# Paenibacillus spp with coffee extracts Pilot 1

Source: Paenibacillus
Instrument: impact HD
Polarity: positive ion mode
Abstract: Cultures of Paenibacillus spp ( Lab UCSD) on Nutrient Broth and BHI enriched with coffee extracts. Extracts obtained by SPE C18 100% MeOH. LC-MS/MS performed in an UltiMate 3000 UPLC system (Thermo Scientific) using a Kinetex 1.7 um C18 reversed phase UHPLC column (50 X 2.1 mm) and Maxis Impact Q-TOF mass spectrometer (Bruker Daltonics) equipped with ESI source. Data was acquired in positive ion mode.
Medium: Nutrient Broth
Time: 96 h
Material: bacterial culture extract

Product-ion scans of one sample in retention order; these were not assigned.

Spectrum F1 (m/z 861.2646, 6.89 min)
m/z,height
184.8639,2.98
195.0638,3.17
284.7973,3.42
438.7794,2.70
708.1654,2.82
797.7812,3.52
798.0426,4.80
798.2930,4.08
812.5306,2.85
813.2979,2.95
822.5713,3.99
823.3051,5.71
823.5725,6.68
823.8086,2.79
827.0614,2.60
840.9146,3.80
841.2359,4.43
841.5836,40.50
841.9164,57.03
842.2492,27.51
842.5825,15.34
842.9182,10.20
843.2458,2.82
843.5723,2.73
845.3224,2.79
845.8187,3.39
856.9197,3.70
857.2562,4.14
857.6049,7.94
857.9382,3.30
858.0618,4.93
859.5841,6.59
861.2648,100.00

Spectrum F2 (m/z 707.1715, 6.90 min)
m/z,height
104.9567,6.26
184.8651,9.09
228.9621,8.50
266.8776,5.18
268.9796,4.82
346.7850,13.55
356.0586,4.76
495.2548,10.18
551.3293,11.15
552.3320,5.36
607.3843,9.76
608.3904,4.52
664.4584,5.84
705.5353,4.16
707.1698,100.00

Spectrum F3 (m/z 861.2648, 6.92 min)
m/z,height
389.2315,2.44
438.2866,2.72
467.8042,2.56
554.8687,2.87
641.4263,2.50
797.5475,3.58
798.0355,3.74
822.2341,4.07
822.5703,4.63
822.9103,3.49
823.0511,2.75
823.3057,2.78
823.5577,5.90
823.8013,4.82
824.0562,3.09
841.2357,2.53
841.5811,55.76
841.9153,60.35
842.2528,43.97
842.5864,20.43
842.9169,12.72
843.2375,3.12
856.9347,3.18
857.2598,12.62
857.5963,9.60
857.7991,6.17
857.9269,5.12
858.0569,3.27
858.1882,2.96
858.3105,3.64
858.8671,2.69
859.5748,10.41
861.2615,100.00

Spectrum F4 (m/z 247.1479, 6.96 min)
m/z,height
83.0191,5.31
104.9553,5.71
107.0233,5.67
124.0542,100.00
148.0580,26.15
165.0877,7.67
184.8637,12.34

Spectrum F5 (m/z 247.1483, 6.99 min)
m/z,height
80.9085,4.43
107.0249,7.40
124.0539,100.00
125.0571,11.87
148.0574,33.72
184.8633,16.25

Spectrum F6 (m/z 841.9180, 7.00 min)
m/z,height
244.1464,0.79
273.1748,0.80
380.2401,0.87
438.2756,0.88
467.3063,1.39
467.8061,0.79
496.3241,1.26
505.3326,1.04
525.8429,0.91
554.3651,1.18
554.8722,1.08
563.3716,0.83
583.4066,0.95
612.9131,0.82
670.4487,0.90
772.5176,0.78
797.5436,1.31
797.7926,2.38
798.0428,2.13
798.2877,1.65
798.5421,1.24
801.2910,0.76
809.0454,0.98
822.2387,5.62
822.5677,4.19
822.9045,2.48
823.2386,1.34
823.3122,0.82
823.5764,1.35
823.8109,2.05
824.0602,0.88
838.3091,1.43
838.5732,0.87
839.2923,1.26
839.5349,0.89
841.9171,100.00

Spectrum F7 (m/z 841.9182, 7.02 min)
m/z,height
117.0567,0.91
175.1072,1.27
184.8637,1.25
186.0973,1.02
380.2356,1.16
409.2546,0.93
438.2820,1.45
447.2849,1.12
467.2990,1.18
467.8027,1.29
496.3234,1.37
505.3315,0.90
525.3469,1.61
554.3740,1.30
583.8895,1.06
795.5515,0.90
797.5439,1.22
797.7864,2.90
798.0402,2.73
798.2867,2.48
798.5457,1.12
802.0381,0.90
808.7938,1.02
822.2311,4.14
822.5727,5.65
822.9044,3.39
823.2378,1.34
823.3179,1.81
823.5648,3.38
823.8058,1.38
824.0538,1.07
838.0618,1.20
838.3188,0.89
838.5714,2.13
839.5626,1.24
841.9172,100.00

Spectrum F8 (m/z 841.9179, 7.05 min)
m/z,height
117.0578,1.05
157.0736,0.76
175.1038,0.73
380.2360,1.09
409.2542,1.06
438.7766,0.82
447.2836,0.83
467.3041,2.38
496.3256,1.81
505.3253,0.74
525.3392,0.87
583.3885,1.19
583.9009,0.79
641.4285,0.90
679.4613,0.94
795.5432,0.72
797.5399,1.41
797.7877,2.91
798.0481,2.17
798.2867,1.69
798.5461,1.00
798.7914,1.17
822.2354,3.53
822.5753,2.91
822.9019,1.87
823.2418,1.19
823.3220,1.39
823.5662,4.07
823.8099,1.79
838.0605,1.83
838.3181,1.32
838.5765,0.77
839.3061,0.87
839.5658,0.79
839.7878,1.12
841.9176,100.00

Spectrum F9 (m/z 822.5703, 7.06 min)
m/z,height
104.9585,2.78
117.0569,2.35
158.1244,4.94
184.8634,2.99
186.9701,3.74
228.9641,1.87
244.9317,2.08
447.2885,2.62
519.2621,3.12
525.8602,2.22
670.4537,1.87
685.4364,5.53
686.4391,1.98
687.4427,2.70
728.4811,2.70
776.0129,5.98
776.2591,2.00
776.7719,2.38
777.8599,1.87
778.2101,2.64
778.5354,2.08
780.2692,2.19
783.7838,1.90
786.5258,3.02
798.2881,5.50
798.5549,3.39
802.8863,1.87
812.7966,2.08
819.5446,2.78
819.8079,2.88
820.0580,3.52
820.3138,2.30
820.5517,3.63
822.5707,100.00

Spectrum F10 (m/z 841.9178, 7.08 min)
m/z,height
184.8637,0.77
438.2779,2.00
467.3040,1.17
496.3237,1.03
496.8263,0.86
505.3304,0.93
525.3525,1.31
554.8720,0.83
583.8961,0.80
641.4412,0.95
670.4567,0.86
787.0308,0.79
797.5327,2.44
797.7873,2.43
798.0349,1.62
798.2934,2.34
798.5374,1.87
798.7889,1.06
802.0484,0.75
808.5372,0.90
808.8018,0.97
822.2369,3.78
822.5710,4.38
822.9009,1.76
823.0647,1.48
823.2383,0.91
823.3089,2.10
823.5610,1.71
823.8056,2.42
824.0538,0.82
838.0652,1.62
838.3272,1.59
838.5629,1.19
839.0561,1.04
839.7873,0.84
841.9163,100.00

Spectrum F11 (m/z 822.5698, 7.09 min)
m/z,height
158.1261,6.98
186.0992,2.00
189.0239,2.80
203.0854,2.00
228.9612,3.92
268.9803,2.12
333.7981,2.47
409.2642,4.12
428.7665,2.62
505.3336,2.68
519.2516,2.35
525.8438,2.33
554.3661,2.41
641.4415,2.62
685.4379,7.12
728.5012,3.24
743.7465,2.00
754.4954,2.03
772.7819,2.71
776.2718,2.85
779.5305,2.21
786.7280,3.24
795.5162,1.97
795.5672,1.94
797.7918,2.18
798.2869,3.50
798.5214,2.56
802.7738,2.21
802.8821,2.03
819.5012,2.83
820.0523,6.80
820.5464,2.27
822.5702,100.00

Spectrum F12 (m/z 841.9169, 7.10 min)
m/z,height
175.1079,0.89
409.2623,0.97
438.2823,1.19
467.3005,1.06
467.8081,0.72
496.3239,1.03
525.3494,0.73
554.3647,0.73
583.8884,0.65
612.4159,0.78
737.5114,0.70
795.5413,0.65
797.5413,1.55
797.7940,2.30
798.0392,2.20
798.2839,1.47
798.5342,0.95
809.0463,0.82
822.2336,2.90
822.5639,2.59
822.9026,1.76
823.0566,0.84
823.2366,0.88
823.3113,1.19
823.5578,1.51
823.8015,1.17
824.0673,1.49
838.0707,0.73
838.3127,1.06
838.5683,1.10
838.8112,0.77
839.0582,0.73
839.5367,0.81
841.9159,100.00

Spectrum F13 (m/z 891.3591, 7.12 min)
m/z,height
184.8625,0.75
415.1364,4.91
416.1435,0.91
499.2013,0.54
834.3127,0.60
841.2444,0.62
841.5804,6.13
841.9164,11.12
842.2494,9.51
842.5846,4.43
842.9169,2.23
843.2567,1.27
845.8208,0.53
846.0666,0.59
848.8279,0.96
849.2500,0.70
849.3162,0.70
849.5842,0.63
859.8336,1.06
860.5930,0.55
860.9255,3.17
861.2602,3.56
861.6044,1.63
861.9326,1.33
862.2675,0.66
870.6088,0.74
871.3342,0.80
871.5906,0.66
889.6286,0.55
891.3593,100.00

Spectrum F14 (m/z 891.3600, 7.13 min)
m/z,height
184.8637,0.64
415.1375,5.06
416.1432,0.66
499.1950,0.54
841.2411,0.54
841.5834,6.14
841.9170,7.99
842.2484,5.61
842.5873,3.38
842.9261,2.16
845.3184,1.06
846.0715,0.61
848.5689,0.52
848.8250,0.54
849.0671,0.87
849.3288,0.53
860.2535,0.51
860.9381,1.11
861.2668,1.81
861.5932,1.45
861.9415,0.86
862.2709,0.61
870.8418,0.54
891.3593,100.00

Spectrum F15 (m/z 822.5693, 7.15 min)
m/z,height
158.1284,4.87
184.8685,3.47
228.9659,4.08
244.9342,2.56
467.3056,2.19
496.3250,2.07
519.2610,2.53
583.3859,2.80
685.4333,5.27
765.5123,2.10
776.0163,3.50
776.2792,3.14
776.5168,4.14
777.5391,3.20
779.7797,3.41
780.0153,4.29
790.7805,2.01
797.5434,2.68
797.8036,2.71
798.0262,3.50
801.5340,2.68
801.7833,3.26
802.2930,2.62
808.1475,2.53
808.7968,2.04
809.0448,2.10
809.5397,2.31
819.4683,2.19
819.5073,2.83
820.3052,3.84
820.7930,3.41
820.9398,2.25
822.5702,100.00

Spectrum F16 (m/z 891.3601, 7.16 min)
m/z,height
415.1357,4.73
416.1387,1.51
499.1974,1.70
841.5836,4.62
841.9181,8.07
842.2516,5.44
842.5917,3.51
842.9243,1.83
843.2582,0.74
848.9130,0.63
860.2579,0.64
860.5886,0.50
860.9369,1.73
861.2657,1.56
861.6020,0.96
861.9317,0.84
870.5823,0.70
870.8298,0.75
891.3601,100.00

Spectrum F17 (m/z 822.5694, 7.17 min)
m/z,height
157.0751,2.39
158.1264,9.17
228.9689,2.84
254.9721,3.98
348.8774,2.70
438.2760,3.15
587.5446,4.43
612.4126,3.15
685.4344,4.88
739.4441,2.39
743.5012,2.98
747.0002,2.53
765.2653,4.22
776.0233,3.25
776.2725,4.08
776.5196,4.08
779.7885,2.42
780.0347,2.77
786.5310,3.22
786.7758,2.46
787.2805,2.66
796.8873,3.04
797.7825,2.39
798.0352,3.60
799.0443,2.73
808.5428,3.56
809.2952,3.53
809.5511,3.04
819.4554,2.42
820.0664,3.29
820.3029,2.63
820.6229,2.39
820.8069,3.29
821.0208,2.46
822.5688,100.00

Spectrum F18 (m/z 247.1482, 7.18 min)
m/z,height
80.9069,8.79
107.0233,7.31
124.0537,100.00
125.0575,8.38
148.0571,26.83
165.0866,17.16
184.8630,15.94

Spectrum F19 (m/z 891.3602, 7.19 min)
m/z,height
184.8625,0.77
228.9643,0.64
415.1349,5.73
416.1471,1.09
499.1962,1.36
822.5741,0.67
834.5692,0.72
840.9092,0.63
841.5863,11.09
841.9158,14.92
842.2527,10.64
842.5858,5.26
842.9203,2.00
843.5869,0.84
848.8207,0.82
848.9078,0.88
849.0692,0.95
849.2379,1.04
849.3308,0.87
859.8380,0.91
860.6016,0.84
860.9296,2.77
861.2621,3.01
861.6005,4.07
861.9356,1.43
870.5695,1.23
871.1042,0.75
871.6069,0.68
889.6042,0.89
891.3597,100.00

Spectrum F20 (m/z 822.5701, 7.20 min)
m/z,height
158.1268,13.90
186.9680,4.90
215.1232,6.29
228.9612,5.19
244.1454,4.39
348.8807,5.02
409.2544,5.02
438.2794,4.90
496.8255,4.56
510.7966,4.39
685.4424,9.52
686.4358,4.10
754.5136,3.98
761.5081,5.94
776.2648,7.67
776.5169,5.42
776.7750,7.27
779.5324,6.06
786.5294,5.71
786.7894,5.54
787.0513,3.81
787.2847,7.04
788.0292,3.81
798.2838,5.14
798.5438,7.39
801.7963,7.16
802.0345,6.40
802.2924,7.50
802.5444,4.16
820.0493,8.60
820.3053,4.04
820.5646,3.87
821.0308,3.87
822.5682,100.00

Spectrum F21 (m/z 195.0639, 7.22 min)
m/z,height
83.0198,11.43
110.0362,42.72
111.0194,4.72
123.0091,12.40
138.0354,100.00
139.0369,4.67
195.0644,26.64

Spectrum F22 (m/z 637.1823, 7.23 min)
m/z,height
166.9824,5.32
175.0082,6.34
184.8628,27.08
186.9690,14.94
196.9690,6.49
214.9465,7.12
228.9636,14.78
254.9604,5.32
266.8739,15.65
267.8722,5.24
268.9772,5.48
284.7998,10.25
406.7466,5.16
470.3340,6.02
601.5287,5.48
602.5308,6.18
637.1826,100.00

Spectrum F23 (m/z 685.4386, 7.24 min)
m/z,height
104.9575,1.23
176.0374,0.69
184.8651,2.12
186.9706,1.41
268.9799,0.50
519.2594,5.32
520.2645,2.10
685.4371,100.00

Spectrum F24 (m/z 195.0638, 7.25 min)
m/z,height
97.0019,5.10
109.0049,7.91
110.0368,20.58
123.0093,14.86
138.0359,100.00
139.0388,5.73
195.0633,40.19

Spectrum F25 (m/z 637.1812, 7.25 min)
m/z,height
104.9568,10.45
176.0396,5.87
184.8643,20.07
186.9695,15.55
214.9455,7.87
228.9648,14.97
244.9342,6.20
262.8459,4.26
266.8743,8.39
284.7991,5.29
285.7951,4.90
305.8554,5.10
323.1497,4.90
601.5172,6.45
635.4750,5.10
637.1824,100.00

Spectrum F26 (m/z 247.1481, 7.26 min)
m/z,height
80.9069,5.66
104.9542,4.42
107.0250,8.94
124.0537,100.00
148.0574,22.83
165.0872,14.77
166.9808,6.41
184.8643,9.55

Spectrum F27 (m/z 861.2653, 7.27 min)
m/z,height
670.4567,2.31
823.3040,3.65
823.5567,6.03
823.8118,4.25
841.5828,48.12
841.9183,55.57
842.2493,33.13
842.5878,22.38
842.9224,8.50
843.2584,3.59
848.8300,2.52
856.9268,2.43
857.2644,5.08
857.5914,3.80
857.8094,2.51
857.9285,3.58
858.0601,3.10
858.3147,3.50
859.5784,5.38
861.2651,100.00

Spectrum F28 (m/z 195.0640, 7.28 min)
m/z,height
83.0208,11.24
98.0219,4.06
110.0362,13.43
123.0116,18.37
138.0352,100.00
195.0640,24.89

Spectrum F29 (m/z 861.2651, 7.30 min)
m/z,height
496.3243,2.32
554.3683,2.24
823.0537,2.41
823.3068,4.92
823.5540,4.89
823.8262,2.15
841.5812,41.80
841.9176,51.71
842.2523,33.06
842.5873,20.85
842.9229,5.26
843.2525,2.80
857.2631,4.33
857.5831,4.70
857.9296,2.25
858.0502,2.90
858.5627,2.41
859.5770,4.21
861.2645,100.00

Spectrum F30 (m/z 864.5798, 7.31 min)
m/z,height
823.3055,4.26
823.5490,4.59
841.5840,39.14
841.9169,61.43
842.2509,44.63
842.5865,21.96
842.9213,10.50
843.2540,4.17
860.5911,6.79
860.9309,63.38
861.2654,100.00
861.6007,75.78
861.9326,40.87
862.2706,20.01
862.6045,6.16

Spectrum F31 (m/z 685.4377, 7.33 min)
m/z,height
64.9337,0.51
104.9574,0.57
176.0417,0.50
184.8632,1.66
185.8633,0.77
186.9687,1.80
266.8732,0.63
519.2565,4.93
520.2625,2.01
673.9515,0.60
683.3357,0.53
685.4368,100.00

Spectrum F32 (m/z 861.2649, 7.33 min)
m/z,height
583.3939,2.78
823.3043,3.58
823.5538,4.77
823.8074,3.20
841.5832,45.41
841.9163,61.72
842.2527,39.16
842.5852,18.08
842.9258,11.48
843.2553,3.16
857.2630,3.56
857.5928,7.12
857.7963,2.71
857.9304,4.06
859.5814,4.95
861.2642,100.00

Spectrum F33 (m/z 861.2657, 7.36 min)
m/z,height
525.3425,2.10
823.0505,2.26
823.3083,4.08
823.5573,2.08
823.8051,2.78
841.5851,42.29
841.9189,51.27
842.2515,31.05
842.5860,15.73
842.9184,6.73
857.2651,2.69
857.5971,5.55
858.0543,2.47
859.5782,4.75
861.2643,100.00

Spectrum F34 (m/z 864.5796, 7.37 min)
m/z,height
823.3055,6.32
823.5507,4.02
841.5820,45.85
841.9179,64.31
842.2512,38.04
842.5867,23.90
842.9223,9.20
843.2559,4.77
860.5855,8.04
860.9297,60.30
861.2645,100.00
861.5967,63.43
861.9319,47.27
862.2676,16.31
862.6063,6.20

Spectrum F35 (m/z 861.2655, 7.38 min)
m/z,height
438.2850,2.36
525.3569,2.74
583.3895,2.06
812.5501,1.97
812.7961,2.43
823.0540,2.54
823.3148,2.80
823.5550,5.15
823.8059,2.95
824.0511,2.47
841.5818,38.96
841.9165,45.58
842.2499,29.42
842.5862,16.48
842.9241,7.43
843.2502,2.62
857.2624,2.92
857.5920,3.40
858.5545,2.03
859.5781,6.49
861.2651,100.00

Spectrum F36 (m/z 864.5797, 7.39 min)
m/z,height
823.5554,5.81
841.5822,52.93
841.9175,61.52
842.2516,41.89
842.5888,22.72
842.9191,9.50
843.2529,4.05
860.5920,8.01
860.9303,65.92
861.2635,100.00
861.5985,81.05
861.9333,41.80
862.2665,17.68
862.5975,5.51

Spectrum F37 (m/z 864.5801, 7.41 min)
m/z,height
823.3054,5.06
823.5554,5.61
841.5826,54.88
841.9164,61.52
842.2523,39.82
842.5846,25.27
842.9231,7.82
843.2506,5.23
860.5920,10.34
860.9296,61.38
861.2643,100.00
861.5992,84.72
861.9356,37.13
862.2701,15.86
862.6008,6.99

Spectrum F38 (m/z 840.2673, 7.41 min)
m/z,height
117.0570,30.93
389.2458,37.96
409.2568,37.79
438.2824,55.86
447.2873,46.66
467.3025,66.06
496.3240,83.59
525.3445,53.66
554.3625,35.45
583.3968,35.45
612.4099,34.28
686.4374,43.48
737.5054,34.79
758.0303,30.10
787.0427,28.27
795.5558,31.10
797.5405,67.24
797.7897,75.73
798.0408,93.46
798.2892,64.21
822.5737,32.45
823.0482,46.14
823.2995,58.89
823.5639,70.07
823.8054,45.48
836.5473,47.17
836.9146,42.31
837.5737,57.86
837.8206,74.27
838.0663,63.23
838.3229,100.00
838.5622,68.07

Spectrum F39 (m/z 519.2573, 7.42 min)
m/z,height
104.9562,9.64
123.0844,4.44
148.8953,1.88
176.0372,2.96
184.8644,10.57
186.9703,6.99
252.8607,1.75
444.3709,3.70
446.3892,2.07
517.3594,3.02
517.4672,2.58
519.2587,100.00

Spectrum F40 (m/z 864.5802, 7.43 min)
m/z,height
823.5622,4.10
841.5823,43.92
841.9162,55.96
842.2523,39.11
842.5837,20.51
842.9186,6.88
860.5894,6.65
860.9286,60.11
861.2645,100.00
861.5991,69.87
861.9336,36.18
862.2694,16.44
862.5977,8.52
